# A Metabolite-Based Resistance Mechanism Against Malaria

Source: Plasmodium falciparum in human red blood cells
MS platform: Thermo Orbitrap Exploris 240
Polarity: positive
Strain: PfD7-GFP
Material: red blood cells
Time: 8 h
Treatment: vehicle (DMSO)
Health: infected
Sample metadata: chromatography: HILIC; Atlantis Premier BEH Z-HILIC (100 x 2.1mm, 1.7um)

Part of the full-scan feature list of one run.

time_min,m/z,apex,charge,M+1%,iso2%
12.44,278.080,5.5e5,1,9,-
12.44,622.356,7.1e4,-,-,-
12.46,186.981,2.7e5,-,-,-
12.47,841.556,1.4e5,-,-,-
12.47,298.150,6.7e4,-,-,-
12.52,194.117,3.4e5,-,-,-
12.52,891.058,9.3e4,-,-,-
12.55,239.106,5.4e5,-,-,-
12.59,274.103,1.4e5,-,-,-
12.67,130.159,2.8e5,-,-,-
12.67,360.223,8.8e4,-,-,-
12.69,276.118,4.1e5,1,11,-
12.70,191.066,1.6e5,-,-,-
12.72,494.811,1.8e5,-,-,-
12.72,303.883,1.3e5,-,-,-
12.75,841.445,1.8e5,-,-,-
12.75,841.556,1.3e5,-,-,-
12.75,114.055,1.0e5,-,-,-
12.77,725.400,8.9e4,2,82,-
12.77,140.995,6.7e4,-,-,-
12.78,167.012,3.8e5,1,7,-
12.78,797.211,1.3e5,-,-,-
12.78,213.090,1.2e5,-,-,-
12.80,243.157,1.2e5,2,24,-
12.80,891.059,7.5e4,-,-,-
12.80,757.151,7.2e4,-,-,-
12.81,182.985,6.7e4,-,-,-
12.84,146.165,2.8e5,-,-,-
12.84,890.765,2.5e5,-,-,-
12.84,841.167,2.2e5,-,-,-
12.84,890.588,2.1e5,-,-,-
12.84,890.823,1.7e5,-,-,-
12.86,194.117,3.0e5,-,-,-
12.86,841.278,1.8e5,-,-,-
12.86,797.053,1.8e5,-,-,-
12.86,841.110,1.2e5,-,-,-
12.86,891.118,7.1e4,-,-,-
12.89,219.134,8.5e4,-,-,-
12.91,890.882,2.0e5,-,-,-
12.94,374.301,6.4e4,-,-,-
